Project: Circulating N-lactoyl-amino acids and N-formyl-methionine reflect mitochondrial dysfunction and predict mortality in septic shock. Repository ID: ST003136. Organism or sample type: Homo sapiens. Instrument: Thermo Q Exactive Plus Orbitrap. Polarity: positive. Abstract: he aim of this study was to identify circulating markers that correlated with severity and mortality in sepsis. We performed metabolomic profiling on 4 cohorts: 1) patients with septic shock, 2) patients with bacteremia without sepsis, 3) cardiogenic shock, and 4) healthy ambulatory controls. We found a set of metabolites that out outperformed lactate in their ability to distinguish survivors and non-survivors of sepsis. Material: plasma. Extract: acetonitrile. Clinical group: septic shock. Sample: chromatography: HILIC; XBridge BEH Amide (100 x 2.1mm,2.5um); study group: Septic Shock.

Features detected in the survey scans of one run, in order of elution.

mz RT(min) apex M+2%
139.050 3.47 4.0e5 -
179.147 3.47 1.4e5 -
219.080 3.47 1.4e5 -
206.094 3.47 9.4e4 -
218.139 3.47 9.0e4 -
175.054 3.47 8.1e4 -
576.188 3.47 7.2e4 -
713.566 3.47 6.7e4 -
240.124 3.47 6.3e4 -
207.059 3.47 6.2e4 -
318.228 3.47 5.9e4 -
119.126 3.47 4.6e4 -
369.242 3.47 4.3e4 -
404.301 3.47 4.1e4 -
169.061 3.47 4.0e4 -
259.092 3.49 2.9e5 -
181.061 3.49 1.6e5 -
130.159 3.49 8.3e4 -
327.232 3.49 8.1e4 -
247.616 3.49 7.3e4 -
361.274 3.49 7.0e4 -
110.071 3.49 6.8e4 -
232.028 3.49 6.7e4 -
223.071 3.49 5.8e4 -
206.102 3.49 5.7e4 -
205.086 3.49 5.3e4 -
136.062 3.49 4.6e4 -
188.092 3.49 4.5e4 -
164.057 3.49 4.4e4 -
376.096 3.52 5.9e5 -
377.145 3.52 1.6e5 -
120.011 3.52 1.4e5 -
122.096 3.52 1.3e5 -
121.040 3.52 1.0e5 -
307.206 3.52 7.1e4 -
346.122 3.52 6.6e4 -
343.006 3.52 5.0e4 -
140.034 3.52 4.6e4 -
716.026 3.52 4.4e4 -
325.216 3.54 2.3e5 -
258.170 3.54 1.7e5 -
282.156 3.54 6.0e4 -
194.070 3.54 4.7e4 -
172.133 3.54 4.0e4 -
163.042 3.56 9.5e5 4
126.066 3.56 5.1e5 -
150.113 3.56 4.9e5 -
154.072 3.56 2.6e5 -
133.032 3.56 2.0e5 -
603.293 3.56 1.8e5 -
621.303 3.56 1.7e5 -
102.128 3.56 1.3e5 -
149.071 3.56 1.2e5 -
583.324 3.56 1.0e5 -
285.027 3.56 9.7e4 -
452.603 3.56 6.9e4 -
601.335 3.56 6.6e4 -
638.329 3.56 5.8e4 -
228.032 3.56 5.5e4 -
298.115 3.58 2.6e5 -
244.093 3.58 1.4e5 -
207.049 3.58 7.7e4 -
584.258 3.58 7.4e4 -
530.105 3.58 5.9e4 -
581.309 3.58 5.1e4 -
99.044 3.58 4.9e4 -
396.169 3.58 4.9e4 -
112.112 3.58 4.7e4 -
214.090 3.58 4.4e4 -
112.051 3.60 2.6e5 -
169.134 3.60 1.9e5 -
158.118 3.60 1.8e5 -
197.129 3.60 1.5e5 -
597.304 3.60 7.6e4 -
95.024 3.60 5.6e4 -
705.840 3.62 3.2e5 -
182.067 3.62 2.8e5 -
452.045 3.62 1.2e5 -
167.091 3.62 5.3e4 -
364.142 3.62 4.8e4 -
174.087 3.62 4.7e4 -
343.223 3.62 4.0e4 -
160.076 3.64 3.3e5 -
192.069 3.64 2.2e5 -
147.065 3.64 1.5e5 -
509.335 3.64 1.5e5 -
259.104 3.64 1.2e5 -
158.081 3.64 1.2e5 -
341.044 3.64 1.0e5 -
78.784 3.64 1.0e5 -
418.553 3.64 9.3e4 -
83.049 3.64 7.8e4 -
160.043 3.64 6.6e4 -
150.058 3.64 6.3e4 -
271.227 3.64 6.1e4 -
870.079 3.64 5.4e4 -
107.049 3.64 4.2e4 -
346.038 3.64 4.0e4 -
342.044 3.66 1.1e6 -
91.054 3.66 4.0e5 -
716.061 3.66 3.8e5 -
79.228 3.66 2.8e5 -
551.062 3.66 2.7e5 -
550.062 3.66 2.6e5 -
478.197 3.66 2.3e5 -
332.243 3.66 1.9e5 -
339.048 3.66 1.9e5 -
337.051 3.66 1.4e5 -
79.672 3.66 1.0e5 -
301.139 3.66 9.5e4 -
871.078 3.66 9.2e4 -
458.348 3.66 9.1e4 -
129.055 3.66 8.1e4 -
181.072 3.66 7.6e4 -
199.083 3.66 7.5e4 -
420.550 3.66 6.7e4 -
713.091 3.66 6.5e4 -
417.555 3.66 6.5e4 -
228.123 3.66 6.4e4 -
449.048 3.66 6.2e4 -
285.005 3.66 6.1e4 -
283.008 3.66 5.2e4 -
141.999 3.66 4.9e4 -
280.154 3.68 8.8e5 -
552.060 3.68 5.0e5 -
553.058 3.68 4.2e5 -
554.057 3.68 4.1e5 43
721.055 3.68 3.4e5 -
226.107 3.68 3.1e5 -
547.305 3.68 2.8e5 -
103.050 3.68 2.7e5 -
190.098 3.68 2.6e5 -
369.129 3.68 2.5e5 -
79.006 3.68 2.2e5 -
79.450 3.68 2.1e5 -
658.066 3.68 1.9e5 -
447.051 3.68 1.7e5 -
445.054 3.68 1.7e5 -
289.041 3.68 1.6e5 -
225.123 3.68 1.4e5 -
662.060 3.68 1.4e5 -
128.045 3.68 1.3e5 -
872.076 3.68 1.3e5 -
230.046 3.68 1.3e5 -
505.048 3.68 1.2e5 -
202.053 3.68 1.2e5 -
262.130 3.68 1.0e5 -
319.165 3.68 1.0e5 -
364.552 3.68 7.4e4 -
354.176 3.68 7.3e4 -
392.050 3.68 6.9e4 -
130.065 3.68 6.6e4 -
176.071 3.68 6.6e4 -
313.545 3.68 6.4e4 -
394.047 3.68 6.1e4 -
552.559 3.68 5.4e4 -
130.086 3.68 5.3e4 -
145.032 3.68 4.9e4 -
345.003 3.68 4.5e4 -
79.894 3.68 4.5e4 -
366.549 3.68 4.3e4 -
554.556 3.68 4.2e4 -
601.068 3.68 3.9e4 -
393.050 3.70 1.1e6 -
391.053 3.70 1.0e6 -
179.041 3.70 9.3e5 -
497.059 3.70 8.7e5 -
501.054 3.70 8.2e5 -
285.047 3.70 7.7e5 -
442.059 3.70 7.1e5 -
450.048 3.70 5.3e5 -
395.047 3.70 5.0e5 -
370.122 3.70 4.9e5 -
389.056 3.70 4.6e5 -
503.051 3.70 4.0e5 -
181.038 3.70 3.2e5 -
495.062 3.70 3.1e5 -
605.062 3.70 2.4e5 98
660.063 3.70 2.3e5 -
412.306 3.70 2.1e5 -
397.044 3.70 1.9e5 -
563.206 3.70 1.9e5 -
464.300 3.70 1.8e5 -
113.107 3.70 1.7e5 -
150.055 3.70 1.5e5 -
874.074 3.70 1.3e5 -
219.076 3.70 1.2e5 -
603.065 3.70 1.1e5 -
78.784 3.70 1.1e5 -
111.044 3.70 8.4e4 -
244.131 3.70 8.3e4 -
664.058 3.70 8.1e4 -
145.069 3.70 7.2e4 -
630.420 3.70 5.9e4 -
221.041 3.70 5.8e4 -
549.065 3.70 5.4e4 -
558.051 3.70 4.8e4 -
238.068 3.70 4.7e4 -
502.050 3.70 4.5e4 -
183.035 3.70 4.4e4 -
